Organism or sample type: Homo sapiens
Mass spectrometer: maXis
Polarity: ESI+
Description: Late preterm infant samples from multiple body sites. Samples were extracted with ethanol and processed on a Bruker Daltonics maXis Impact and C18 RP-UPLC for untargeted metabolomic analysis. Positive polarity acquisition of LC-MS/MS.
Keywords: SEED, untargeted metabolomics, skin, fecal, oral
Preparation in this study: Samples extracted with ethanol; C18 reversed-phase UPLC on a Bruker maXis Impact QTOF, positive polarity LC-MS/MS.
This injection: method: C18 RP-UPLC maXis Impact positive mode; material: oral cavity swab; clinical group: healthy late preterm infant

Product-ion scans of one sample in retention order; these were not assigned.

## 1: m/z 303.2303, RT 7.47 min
peak 71.017 / 32 | peak 89.028 / 100 | peak 99.012 / 5 | peak 145.093 / 17

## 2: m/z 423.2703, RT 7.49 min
peak 134.991 / 12 | peak 153.002 / 46 | peak 162.987 / 35 | peak 180.998 / 100 | peak 182.002 / 5 | peak 199.010 / 15 | peak 237.064 / 4

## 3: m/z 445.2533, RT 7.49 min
peak 179.076 / 17 | peak 259.047 / 15 | peak 315.112 / 18 | peak 333.123 / 11 | peak 343.181 / 4 | peak 371.177 / 4 | peak 389.188 / 25 | peak 443.355 / 100 | peak 445.254 / 51

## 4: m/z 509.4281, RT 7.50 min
peak 71.089 / 5 | peak 85.106 / 10 | peak 89.064 / 47 | peak 127.154 / 4 | peak 133.092 / 56 | peak 177.121 / 16 | peak 180.998 / 6 | peak 183.221 / 5 | peak 205.099 / 4 | peak 296.207 / 100 | peak 296.708 / 30 | peak 297.212 / 5 | peak 327.217 / 6 | peak 367.098 / 5 | peak 385.110 / 5 | peak 441.178 / 12 | peak 507.337 / 4

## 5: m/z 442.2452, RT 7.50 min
peak 153.002 / 13 | peak 162.987 / 11 | peak 177.037 / 16 | peak 179.077 / 73 | peak 180.998 / 47 | peak 199.010 / 10 | peak 217.984 / 18 | peak 230.163 / 9 | peak 246.018 / 13 | peak 259.047 / 62 | peak 274.050 / 12 | peak 277.058 / 9 | peak 287.116 / 15 | peak 315.112 / 76 | peak 333.123 / 46 | peak 343.181 / 16 | peak 371.177 / 17 | peak 389.188 / 100

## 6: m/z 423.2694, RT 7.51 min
peak 134.990 / 13 | peak 153.002 / 51 | peak 162.987 / 37 | peak 180.998 / 100 | peak 182.001 / 5 | peak 199.009 / 16

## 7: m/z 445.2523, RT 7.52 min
peak 389.187 / 5 | peak 443.354 / 100 | peak 445.252 / 11

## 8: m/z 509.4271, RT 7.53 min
peak 71.090 / 11 | peak 85.105 / 20 | peak 89.064 / 100 | peak 90.068 / 8 | peak 113.136 / 9 | peak 117.097 / 9 | peak 127.153 / 9 | peak 133.092 / 95 | peak 134.095 / 9 | peak 177.121 / 41 | peak 183.220 / 12 | peak 205.099 / 8 | peak 274.193 / 13 | peak 296.206 / 63 | peak 296.708 / 19 | peak 441.181 / 12 | peak 475.294 / 8 | peak 507.332 / 15

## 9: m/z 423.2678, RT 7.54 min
peak 89.064 / 6 | peak 133.091 / 4 | peak 134.990 / 12 | peak 153.001 / 52 | peak 162.986 / 37 | peak 180.997 / 100 | peak 199.008 / 15 | peak 237.062 / 4

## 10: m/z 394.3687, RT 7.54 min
peak 71.089 / 21 | peak 85.105 / 25 | peak 89.063 / 100 | peak 90.065 / 6 | peak 99.122 / 6 | peak 107.076 / 10 | peak 131.090 / 6 | peak 133.090 / 77 | peak 134.095 / 11 | peak 145.106 / 7 | peak 151.102 / 22 | peak 157.107 / 15 | peak 159.123 / 8 | peak 177.120 / 23 | peak 183.215 / 6 | peak 195.131 / 91 | peak 230.163 / 11 | peak 377.340 / 15

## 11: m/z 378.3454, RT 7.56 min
peak 71.090 / 16 | peak 85.105 / 23 | peak 86.107 / 5 | peak 89.063 / 100 | peak 97.107 / 6 | peak 99.121 / 7 | peak 107.075 / 5 | peak 133.092 / 52 | peak 134.097 / 8 | peak 149.058 / 6 | peak 151.104 / 21 | peak 177.119 / 8 | peak 195.131 / 38

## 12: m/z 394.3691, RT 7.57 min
peak 71.090 / 13 | peak 85.106 / 30 | peak 89.063 / 100 | peak 107.076 / 10 | peak 113.137 / 6 | peak 133.092 / 73 | peak 134.092 / 7 | peak 147.125 / 5 | peak 151.102 / 27 | peak 173.140 / 6 | peak 177.122 / 16 | peak 183.219 / 7 | peak 195.131 / 74 | peak 203.123 / 18 | peak 232.138 / 7 | peak 249.112 / 10 | peak 289.145 / 7 | peak 377.344 / 9

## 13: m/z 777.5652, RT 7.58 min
peak 157.129 / 1 | peak 355.297 / 3 | peak 356.299 / 1 | peak 445.250 / 3 | peak 446.255 / 1 | peak 461.249 / 1 | peak 777.565 / 100

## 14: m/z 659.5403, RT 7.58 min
peak 85.105 / 11 | peak 89.064 / 51 | peak 99.120 / 6 | peak 117.095 / 6 | peak 127.153 / 9 | peak 133.092 / 100 | peak 177.120 / 52 | peak 178.123 / 6 | peak 183.218 / 24 | peak 221.147 / 12 | peak 265.176 / 6 | peak 271.275 / 8 | peak 315.303 / 8 | peak 355.296 / 6 | peak 459.299 / 13 | peak 641.509 / 24 | peak 642.516 / 9 | peak 659.537 / 10

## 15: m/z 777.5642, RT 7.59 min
peak 157.129 / 1 | peak 355.296 / 2 | peak 445.250 / 2 | peak 777.564 / 100

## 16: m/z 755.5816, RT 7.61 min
peak 99.084 / 26 | peak 101.102 / 4 | peak 115.080 / 17 | peak 117.096 / 10 | peak 157.129 / 100 | peak 158.133 / 8 | peak 175.139 / 6 | peak 184.079 / 5 | peak 215.173 / 9 | peak 445.248 / 20 | peak 751.549 / 15 | peak 752.552 / 63 | peak 753.551 / 18

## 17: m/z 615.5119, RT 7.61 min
peak 85.104 / 6 | peak 89.064 / 58 | peak 113.137 / 5 | peak 117.096 / 6 | peak 127.153 / 7 | peak 133.091 / 100 | peak 134.095 / 6 | peak 177.119 / 44 | peak 178.121 / 5 | peak 183.218 / 22 | peak 221.146 / 14 | peak 271.275 / 8 | peak 315.303 / 5 | peak 415.270 / 22 | peak 416.271 / 6 | peak 597.481 / 18 | peak 598.483 / 7 | peak 615.511 / 4

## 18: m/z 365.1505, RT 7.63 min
peak 105.038 / 9 | peak 159.004 / 9 | peak 207.060 / 7 | peak 230.164 / 5 | peak 243.107 / 8 | peak 362.239 / 6 | peak 362.751 / 9 | peak 365.149 / 100

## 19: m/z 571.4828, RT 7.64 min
peak 85.105 / 9 | peak 89.063 / 64 | peak 90.066 / 7 | peak 105.037 / 6 | peak 117.095 / 8 | peak 133.091 / 100 | peak 134.094 / 7 | peak 163.082 / 20 | peak 177.120 / 45 | peak 183.218 / 11 | peak 221.146 / 8 | peak 261.121 / 8 | peak 315.303 / 6 | peak 327.215 / 11 | peak 337.118 / 10 | peak 371.243 / 30 | peak 372.251 / 6 | peak 553.453 / 19

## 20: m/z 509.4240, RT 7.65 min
peak 71.090 / 7 | peak 81.075 / 8 | peak 85.104 / 12 | peak 87.046 / 7 | peak 89.063 / 100 | peak 90.067 / 8 | peak 99.085 / 8 | peak 117.096 / 19 | peak 133.092 / 87 | peak 149.066 / 11 | peak 175.140 / 9 | peak 177.118 / 41 | peak 283.185 / 9 | peak 447.309 / 8 | peak 460.319 / 9 | peak 475.289 / 9 | peak 507.334 / 9 | peak 507.386 / 8

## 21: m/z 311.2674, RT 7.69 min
peak 105.038 / 49 | peak 149.066 / 100 | peak 311.269 / 26

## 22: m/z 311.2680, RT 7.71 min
peak 105.038 / 47 | peak 149.065 / 100 | peak 215.033 / 4 | peak 311.269 / 16

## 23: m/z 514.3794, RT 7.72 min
peak 115.079 / 31 | peak 117.096 / 41 | peak 157.130 / 19 | peak 175.139 / 48 | peak 176.141 / 17 | peak 273.179 / 22 | peak 313.210 / 43 | peak 331.221 / 88 | peak 371.251 / 18 | peak 389.266 / 100 | peak 390.267 / 21 | peak 429.306 / 24 | peak 447.225 / 17 | peak 447.309 / 80 | peak 505.353 / 65 | peak 511.278 / 23 | peak 511.350 / 28 | peak 514.377 / 31

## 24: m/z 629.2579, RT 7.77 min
peak 89.064 / 4 | peak 133.090 / 6 | peak 163.082 / 2 | peak 164.086 / 2 | peak 177.121 / 3 | peak 261.120 / 29 | peak 262.122 / 4 | peak 287.101 / 2 | peak 325.211 / 10 | peak 337.117 / 3 | peak 409.084 / 2 | peak 409.140 / 29 | peak 410.143 / 7 | peak 507.216 / 12 | peak 508.222 / 3 | peak 611.494 / 3 | peak 627.431 / 2 | peak 629.258 / 100

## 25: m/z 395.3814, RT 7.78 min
peak 81.074 / 23 | peak 95.089 / 23 | peak 105.074 / 19 | peak 107.089 / 19 | peak 119.090 / 15 | peak 123.122 / 15 | peak 131.090 / 33 | peak 133.105 / 53 | peak 135.122 / 15 | peak 145.107 / 100 | peak 147.123 / 61 | peak 157.108 / 24 | peak 159.123 / 87 | peak 173.140 / 26 | peak 199.156 / 20 | peak 213.172 / 21 | peak 255.221 / 17 | peak 395.382 / 73

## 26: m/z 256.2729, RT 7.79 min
peak 74.065 / 2 | peak 83.089 / 1 | peak 88.080 / 6 | peak 97.105 / 1 | peak 102.096 / 11 | peak 116.111 / 3 | peak 130.127 / 2 | peak 144.144 / 1 | peak 172.176 / 1 | peak 256.273 / 100

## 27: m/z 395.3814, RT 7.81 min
peak 81.073 / 22 | peak 91.058 / 15 | peak 95.090 / 28 | peak 105.074 / 27 | peak 109.106 / 16 | peak 117.074 / 20 | peak 131.090 / 23 | peak 133.106 / 52 | peak 135.122 / 16 | peak 145.107 / 100 | peak 147.122 / 49 | peak 157.107 / 27 | peak 159.123 / 92 | peak 161.138 / 15 | peak 173.138 / 29 | peak 199.155 / 24 | peak 213.170 / 20 | peak 395.382 / 61

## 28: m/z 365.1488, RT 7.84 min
peak 105.037 / 5 | peak 151.101 / 3 | peak 197.019 / 4 | peak 365.148 / 100

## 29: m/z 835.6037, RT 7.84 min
peak 157.129 / 1 | peak 495.273 / 1 | peak 835.605 / 100

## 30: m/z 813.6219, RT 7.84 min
peak 99.084 / 25 | peak 115.079 / 15 | peak 117.095 / 11 | peak 157.128 / 100 | peak 158.131 / 10 | peak 175.139 / 7 | peak 215.172 / 12 | peak 233.183 / 4 | peak 496.275 / 4 | peak 810.591 / 12 | peak 811.589 / 4

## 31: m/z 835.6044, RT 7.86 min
peak 157.128 / 1 | peak 835.604 / 100

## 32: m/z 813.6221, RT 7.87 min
peak 99.084 / 26 | peak 115.080 / 19 | peak 117.095 / 11 | peak 157.129 / 100 | peak 158.132 / 9 | peak 175.141 / 6 | peak 215.173 / 9 | peak 810.586 / 12

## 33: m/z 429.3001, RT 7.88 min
peak 125.063 / 15 | peak 125.101 / 48 | peak 126.104 / 8 | peak 135.086 / 11 | peak 151.081 / 86 | peak 161.065 / 10 | peak 165.063 / 8 | peak 169.092 / 12 | peak 179.077 / 89 | peak 180.081 / 11 | peak 197.088 / 60 | peak 207.071 / 22 | peak 225.083 / 100 | peak 226.087 / 19 | peak 426.290 / 8 | peak 426.790 / 12 | peak 427.353 / 63 | peak 429.299 / 20

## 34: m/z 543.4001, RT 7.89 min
peak 89.063 / 43 | peak 115.079 / 22 | peak 117.095 / 100 | peak 118.101 / 22 | peak 133.092 / 51 | peak 175.140 / 52 | peak 177.120 / 33 | peak 233.184 / 29 | peak 313.210 / 30 | peak 327.212 / 25 | peak 331.220 / 37 | peak 337.116 / 65 | peak 389.266 / 40 | peak 429.301 / 17 | peak 447.307 / 32 | peak 448.312 / 15 | peak 487.338 / 17 | peak 505.355 / 28

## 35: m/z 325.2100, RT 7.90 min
peak 184.212 / 5 | peak 186.229 / 100 | peak 187.230 / 7 | peak 215.030 / 4 | peak 325.210 / 29

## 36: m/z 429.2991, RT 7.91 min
peak 121.107 / 7 | peak 125.063 / 10 | peak 125.101 / 15 | peak 149.064 / 5 | peak 151.080 / 42 | peak 152.085 / 5 | peak 159.123 / 6 | peak 165.058 / 4 | peak 169.092 / 7 | peak 179.076 / 36 | peak 180.081 / 5 | peak 197.089 / 31 | peak 203.119 / 5 | peak 207.074 / 12 | peak 215.031 / 5 | peak 225.083 / 62 | peak 426.292 / 5 | peak 427.355 / 100

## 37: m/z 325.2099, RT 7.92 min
peak 184.211 / 11 | peak 186.191 / 4 | peak 186.229 / 100 | peak 187.233 / 10 | peak 325.210 / 24

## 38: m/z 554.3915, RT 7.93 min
peak 89.062 / 1 | peak 117.096 / 2 | peak 133.091 / 1 | peak 175.138 / 1 | peak 233.183 / 1 | peak 313.207 / 1 | peak 332.223 / 1 | peak 347.182 / 1 | peak 371.251 / 1 | peak 389.262 / 3 | peak 447.309 / 2 | peak 505.353 / 1 | peak 551.383 / 4 | peak 551.653 / 1 | peak 551.884 / 4 | peak 552.387 / 2 | peak 552.642 / 1 | peak 554.392 / 100

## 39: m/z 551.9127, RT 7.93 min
peak 89.064 / 12 | peak 99.084 / 11 | peak 117.095 / 23 | peak 133.092 / 11 | peak 161.045 / 8 | peak 175.140 / 36 | peak 233.184 / 10 | peak 313.212 / 19 | peak 327.219 / 10 | peak 337.114 / 12 | peak 347.181 / 8 | peak 389.264 / 30 | peak 447.307 / 34 | peak 448.311 / 14 | peak 505.357 / 11 | peak 506.363 / 10 | peak 549.396 / 100 | peak 550.396 / 49

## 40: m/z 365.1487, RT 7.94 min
peak 105.040 / 4 | peak 151.102 / 3 | peak 243.106 / 10 | peak 365.149 / 100

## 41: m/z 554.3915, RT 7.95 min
peak 89.064 / 1 | peak 117.095 / 2 | peak 133.090 / 1 | peak 157.126 / 1 | peak 175.139 / 2 | peak 233.181 / 1 | peak 310.204 / 1 | peak 313.208 / 1 | peak 371.257 / 1 | peak 389.267 / 2 | peak 429.295 / 1 | peak 447.312 / 2 | peak 505.353 / 2 | peak 551.389 / 4 | peak 551.885 / 3 | peak 552.385 / 2 | peak 552.885 / 1 | peak 554.393 / 100

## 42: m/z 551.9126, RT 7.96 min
peak 117.095 / 14 | peak 133.088 / 5 | peak 175.140 / 6 | peak 233.177 / 6 | peak 313.211 / 5 | peak 331.220 / 8 | peak 337.111 / 4 | peak 389.262 / 6 | peak 447.302 / 10 | peak 505.357 / 6 | peak 549.395 / 100 | peak 550.399 / 46

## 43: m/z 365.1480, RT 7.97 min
peak 81.074 / 4 | peak 105.034 / 5 | peak 243.104 / 4 | peak 365.149 / 100

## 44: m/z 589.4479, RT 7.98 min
peak 411.376 / 100 | peak 412.380 / 23 | peak 589.448 / 37

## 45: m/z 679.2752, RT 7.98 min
peak 337.116 / 42 | peak 338.120 / 9 | peak 365.149 / 100 | peak 366.152 / 22 | peak 677.507 / 10

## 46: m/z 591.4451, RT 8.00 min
peak 411.376 / 100 | peak 412.380 / 32 | peak 413.383 / 5 | peak 429.387 / 4 | peak 589.449 / 13

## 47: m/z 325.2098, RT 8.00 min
peak 137.003 / 14 | peak 186.228 / 57 | peak 197.015 / 12 | peak 269.146 / 17 | peak 325.209 / 100

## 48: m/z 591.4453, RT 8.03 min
peak 411.376 / 100 | peak 412.380 / 30 | peak 413.384 / 5 | peak 589.446 / 13

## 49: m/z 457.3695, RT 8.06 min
peak 175.154 / 4 | peak 193.165 / 6 | peak 421.361 / 40 | peak 422.364 / 15 | peak 437.358 / 14 | peak 438.364 / 5 | peak 439.372 / 12 | peak 440.375 / 6 | peak 455.367 / 100 | peak 457.366 / 72

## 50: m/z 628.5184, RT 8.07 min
peak 89.064 / 67 | peak 131.074 / 11 | peak 133.091 / 100 | peak 141.170 / 19 | peak 149.064 / 13 | peak 177.118 / 44 | peak 197.236 / 14 | peak 221.143 / 12 | peak 285.295 / 23 | peak 325.210 / 47 | peak 329.312 / 12 | peak 337.110 / 10 | peak 415.266 / 12 | peak 611.492 / 13 | peak 612.501 / 11 | peak 626.413 / 51 | peak 626.919 / 33 | peak 628.524 / 13

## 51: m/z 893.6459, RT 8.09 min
peak 99.084 / 1 | peak 157.128 / 2 | peak 158.132 / 1 | peak 893.646 / 100

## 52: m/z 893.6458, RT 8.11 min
peak 99.085 / 1 | peak 157.127 / 2 | peak 158.131 / 1 | peak 889.688 / 1 | peak 893.646 / 100

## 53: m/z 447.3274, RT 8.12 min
peak 99.083 / 51 | peak 157.128 / 100 | peak 171.144 / 30 | peak 179.077 / 24 | peak 295.199 / 28 | peak 315.106 / 38 | peak 353.240 / 75 | peak 354.238 / 28 | peak 371.252 / 49 | peak 381.329 / 26 | peak 389.178 / 38 | peak 427.326 / 39 | peak 428.342 / 35 | peak 429.297 / 69 | peak 444.349 / 34 | peak 445.249 / 89 | peak 445.358 / 24 | peak 447.323 / 53

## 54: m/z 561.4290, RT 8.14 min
peak 59.055 / 7 | peak 79.070 / 8 | peak 87.048 / 25 | peak 99.084 / 30 | peak 101.101 / 7 | peak 108.090 / 6 | peak 115.080 / 23 | peak 117.095 / 100 | peak 118.097 / 11 | peak 137.113 / 6 | peak 157.128 / 17 | peak 175.138 / 59 | peak 229.042 / 7 | peak 233.182 / 12 | peak 307.271 / 7 | peak 325.209 / 8 | peak 559.398 / 44 | peak 559.433 / 34

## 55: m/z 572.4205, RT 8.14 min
peak 115.079 / 20 | peak 117.094 / 100 | peak 118.098 / 14 | peak 157.129 / 19 | peak 175.139 / 56 | peak 233.182 / 29 | peak 255.165 / 25 | peak 261.119 / 42 | peak 313.209 / 20 | peak 331.217 / 32 | peak 337.116 / 66 | peak 365.147 / 35 | peak 371.252 / 29 | peak 389.263 / 44 | peak 429.296 / 23 | peak 447.309 / 28 | peak 505.350 / 28 | peak 563.390 / 29

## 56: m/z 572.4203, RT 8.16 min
peak 99.084 / 14 | peak 115.080 / 17 | peak 117.095 / 100 | peak 118.098 / 13 | peak 175.139 / 57 | peak 233.184 / 22 | peak 261.119 / 39 | peak 313.211 / 41 | peak 331.215 / 15 | peak 337.116 / 56 | peak 365.149 / 21 | peak 371.252 / 20 | peak 389.264 / 52 | peak 390.265 / 12 | peak 447.306 / 53 | peak 448.306 / 20 | peak 505.350 / 38 | peak 563.392 / 30

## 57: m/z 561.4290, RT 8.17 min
peak 59.053 / 9 | peak 79.069 / 7 | peak 87.047 / 40 | peak 99.084 / 46 | peak 108.090 / 34 | peak 115.080 / 30 | peak 117.094 / 100 | peak 137.110 / 7 | peak 157.127 / 41 | peak 175.139 / 66 | peak 233.183 / 22 | peak 251.189 / 9 | peak 261.120 / 10 | peak 309.236 / 8 | peak 325.210 / 10 | peak 559.378 / 53 | peak 559.432 / 26 | peak 561.429 / 9

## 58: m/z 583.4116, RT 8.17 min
peak 115.078 / 1 | peak 117.095 / 2 | peak 157.107 / 1 | peak 175.141 / 2 | peak 233.183 / 1 | peak 313.209 / 1 | peak 331.220 / 1 | peak 337.111 / 1 | peak 371.254 / 1 | peak 389.264 / 2 | peak 447.308 / 2 | peak 448.310 / 1 | peak 505.352 / 2 | peak 563.392 / 1 | peak 580.399 / 2 | peak 580.904 / 2 | peak 581.409 / 1 | peak 583.413 / 100

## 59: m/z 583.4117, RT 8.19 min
peak 117.095 / 2 | peak 157.125 / 1 | peak 175.137 / 2 | peak 233.181 / 1 | peak 313.208 / 1 | peak 331.220 / 1 | peak 337.120 / 1 | peak 371.254 / 1 | peak 389.265 / 2 | peak 390.265 / 1 | peak 447.305 / 2 | peak 505.349 / 2 | peak 563.390 / 1 | peak 564.399 / 1 | peak 580.402 / 2 | peak 580.906 / 2 | peak 581.392 / 1 | peak 583.411 / 100

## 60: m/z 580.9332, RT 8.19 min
peak 99.083 / 23 | peak 117.096 / 100 | peak 157.108 / 22 | peak 175.139 / 41 | peak 186.132 / 23 | peak 233.183 / 31 | peak 263.003 / 20 | peak 267.168 / 21 | peak 313.211 / 39 | peak 331.221 / 20 | peak 337.110 / 27 | peak 389.264 / 72 | peak 390.263 / 23 | peak 429.295 / 22 | peak 447.304 / 82 | peak 505.346 / 76 | peak 563.391 / 23 | peak 577.394 / 20
